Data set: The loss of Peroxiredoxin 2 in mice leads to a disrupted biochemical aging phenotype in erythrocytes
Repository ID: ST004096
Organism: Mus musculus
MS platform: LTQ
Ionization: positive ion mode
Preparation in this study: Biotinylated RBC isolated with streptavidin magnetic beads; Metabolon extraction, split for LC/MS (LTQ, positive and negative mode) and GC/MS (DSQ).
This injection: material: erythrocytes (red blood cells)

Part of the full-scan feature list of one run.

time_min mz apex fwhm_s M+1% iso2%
0.65 575.8 8.8e3 2 - -
0.65 847.7 8.7e3 3 - -
0.65 804.2 8.6e3 1 - -
0.65 686.6 8.6e3 5 - -
0.65 523.6 8.3e3 2 - -
0.65 539.7 8.2e3 3 - -
0.65 529.0 7.4e3 3 - -
0.65 780.5 7.1e3 3 - -
0.65 399.1 5.7e4 1 - -
0.65 246.1 5.5e4 1 16 -
0.65 252.9 3.7e4 2 - -
0.65 197.1 3.4e4 2 - -
0.65 322.0 2.9e4 1 - -
0.65 136.2 2.6e4 1 - -
0.65 233.0 2.4e4 1 - -
0.65 178.1 2.4e4 1 - -
0.65 248.9 2.4e4 1 - -
0.65 144.1 2.3e4 2 - -
0.65 113.0 2.3e4 2 - -
0.65 194.0 2.2e4 2 - -
0.65 161.2 2.0e4 2 - -
0.65 384.9 1.9e4 1 - -
0.65 300.9 1.9e4 1 - -
0.65 316.8 1.9e4 1 - -
0.65 244.0 1.5e4 4 - -
0.65 235.0 1.5e4 2 - -
0.65 435.9 1.4e4 1 - -
0.65 542.7 1.4e4 2 - -
0.65 317.9 1.4e4 3 - -
0.65 299.9 1.4e4 6 - -
0.65 574.5 1.3e4 2 - -
0.65 336.9 1.1e4 8 - -
0.65 556.5 1.1e4 2 46 -
0.65 270.0 1.1e4 2 - -
0.65 538.8 1.0e4 2 - -
0.65 405.8 1.0e4 3 - -
0.65 497.8 1.0e4 4 - -
0.65 347.1 9.9e3 3 - -
0.65 602.7 9.4e3 2 - -
0.65 291.9 9.3e3 3 - -
0.65 643.7 8.8e3 2 - -
0.65 481.7 8.5e3 2 - -
0.65 465.7 8.4e3 4 - -
0.65 257.0 7.7e3 3 - -
0.65 508.6 7.5e3 1 - -
0.65 414.9 7.2e3 2 - -
0.65 466.8 7.2e3 3 - -
0.65 443.7 6.8e3 3 - -
0.65 728.6 6.2e3 3 - -
0.66 142.2 3.7e4 1 - -
0.66 115.1 1.6e4 6 - -
0.66 293.9 1.2e4 1 - -
0.66 273.0 1.1e4 5 - -
0.66 267.1 1.1e4 5 - -
0.66 331.0 8.5e3 3 - -
0.66 407.9 8.4e3 1 - -
0.66 390.0 8.0e3 5 - -
0.66 336.1 7.9e3 3 - -
0.66 468.9 7.8e3 2 - -
0.66 593.2 6.6e3 3 - -
0.67 224.0 3.5e4 2 - -
0.67 215.1 3.0e4 3 - -
0.67 309.1 2.3e4 2 - -
0.67 251.1 2.1e4 4 - -
0.67 216.1 1.8e4 4 - -
0.67 307.9 1.8e4 2 - -
0.67 371.0 1.6e4 13 - -
0.67 263.1 1.5e4 2 - -
0.67 214.2 1.1e4 4 - -
0.67 388.8 9.1e3 2 - -
0.67 454.9 7.7e3 2 - -
0.67 240.3 7.6e3 1 - -
0.67 117.0 5.5e4 7 - -
0.67 225.2 4.3e4 3 - -
0.67 228.1 2.9e4 4 - -
0.67 269.0 2.0e4 5 - -
0.67 383.8 1.9e4 2 - -
0.67 212.2 1.9e4 2 - -
0.67 321.0 1.7e4 2 - -
0.67 284.2 1.7e4 4 - -
0.67 383.0 1.5e4 2 - -
0.67 334.9 1.3e4 3 - -
0.67 160.2 1.2e4 2 - -
0.67 320.2 8.7e3 3 - -
0.67 296.0 6.5e3 4 - -
0.68 268.1 4.4e4 3 - -
0.68 307.0 3.1e4 2 - -
0.68 417.8 1.4e4 3 - -
0.69 338.1 5.8e4 3 - -
0.69 187.1 5.1e4 4 - -
0.69 219.2 4.3e4 4 - -
0.69 471.9 3.2e4 2 - -
0.69 355.2 3.0e4 2 - -
0.69 391.1 1.5e4 4 - -
0.69 334.3 1.4e4 2 - -
0.69 372.2 1.2e4 4 - -
0.69 354.3 1.2e4 2 - -
0.69 447.8 7.4e3 5 - -
0.69 193.2 4.4e4 2 - -
0.69 349.9 3.1e4 2 26 -
0.69 398.0 1.6e4 2 - -
0.69 332.0 1.3e4 4 - -
0.69 283.1 1.1e4 9 - -
0.70 114.2 4.7e4 2 - -
0.70 279.0 4.2e4 6 - -
0.70 248.1 3.7e4 2 - -
0.70 145.1 2.6e4 6 - -
0.70 200.3 2.0e4 6 - -
0.70 130.3 1.8e4 9 - -
0.70 367.8 1.1e4 4 - -
0.70 349.2 9.5e3 3 - -
0.71 121.2 3.8e4 2 - -
0.71 101.2 1.4e4 7 - -
0.71 252.2 9.5e3 2 - -
0.71 159.1 3.4e4 4 - -
0.72 345.9 1.2e4 2 - -
0.72 447.0 9.1e3 4 - -
0.72 230.1 8.3e3 5 - -
0.72 383.5 7.5e3 3 - -
0.73 138.1 4.7e4 2 - -
0.73 525.8 9.7e3 2 - -
0.73 543.9 6.2e3 4 - -
0.74 323.1 2.7e4 3 - -
0.74 454.9 2.3e4 3 - -
0.74 191.1 9.0e3 5 - -
0.74 489.1 6.3e3 3 25 -
0.75 394.4 3.4e4 5 - -
0.75 373.2 2.7e4 4 - -
0.75 272.1 2.0e4 4 - -
0.75 454.0 9.9e3 3 - -
0.75 376.2 9.3e3 3 - -
0.75 526.9 9.2e3 2 18 -
0.75 310.1 3.8e4 4 - -
0.75 303.0 1.2e4 3 - -
0.75 509.9 1.1e4 3 50 -
0.76 379.2 2.1e4 4 28 -
0.76 255.1 1.3e4 9 - -
0.77 244.1 2.2e4 2 - -
0.77 347.2 9.3e3 5 - -
0.77 362.1 6.8e3 2 - -
0.78 427.1 1.1e4 3 - -
0.78 508.2 1.0e4 2 36 -
0.78 369.3 3.3e4 7 35 -
0.78 263.1 6.3e3 6 - -
0.79 274.1 8.1e3 2 - -
0.79 413.2 6.4e3 3 - -
0.80 144.2 3.3e4 3 - -
0.80 184.1 2.3e4 3 - -
0.80 252.1 2.2e4 3 - -
0.80 325.3 1.5e4 23 - -
0.80 686.2 1.1e4 2 - -
0.80 296.1 1.1e4 5 - -
0.80 684.2 7.2e3 3 - -
0.80 268.1 2.6e4 3 - -
0.80 328.0 6.3e3 3 - -
0.81 505.0 8.2e3 3 - -
0.82 306.1 1.8e4 4 - -
0.83 521.9 2.9e4 4 25 -
0.83 247.1 1.6e4 7 - -
0.83 550.2 9.4e3 2 42 -
0.83 246.1 5.2e4 5 - -
0.83 175.1 4.4e4 4 - -
0.83 430.9 2.2e4 2 16 9
0.83 335.1 1.6e4 2 - -
0.83 176.1 1.4e4 4 - -
0.84 308.9 3.2e4 3 - -
0.84 269.1 2.8e4 2 - -
0.85 292.0 2.3e4 2 26 -
0.85 314.1 1.5e4 3 29 -
0.85 300.1 7.4e3 4 - -
0.85 308.1 6.7e3 6 - -
0.86 329.9 1.7e4 12 37 -
0.86 683.9 3.1e4 2 28 11
0.86 666.7 2.1e4 2 31 16
0.86 190.1 1.1e4 14 - -
0.87 198.1 4.1e4 3 - -
0.88 301.1 1.4e4 3 - -
0.89 336.1 1.6e4 4 - -
0.89 392.0 6.6e3 5 - -
0.89 259.1 6.3e3 2 - -
0.89 278.1 4.6e4 3 - -
0.89 306.1 2.2e4 3 - -
0.89 307.1 8.9e3 7 - -
0.90 245.1 3.3e4 2 - -
0.90 270.4 6.6e3 4 - -
0.90 294.0 6.2e3 4 - -
0.91 550.3 6.8e3 2 - -
0.92 248.1 2.5e4 3 - -
0.92 394.4 2.4e4 5 - -
0.92 340.9 1.5e4 16 - -
0.92 683.9 2.3e4 2 - -
0.92 666.7 1.9e4 2 25 -
0.93 249.1 3.0e4 2 - -
0.93 276.1 1.9e4 3 - -
0.94 121.1 2.3e4 16 - -
0.94 536.1 6.4e3 3 - -
0.95 437.1 4.8e4 2 18 -
0.96 277.1 2.3e4 3 - -
0.97 231.1 2.7e4 2 - -
0.97 304.0 1.4e4 3 - -
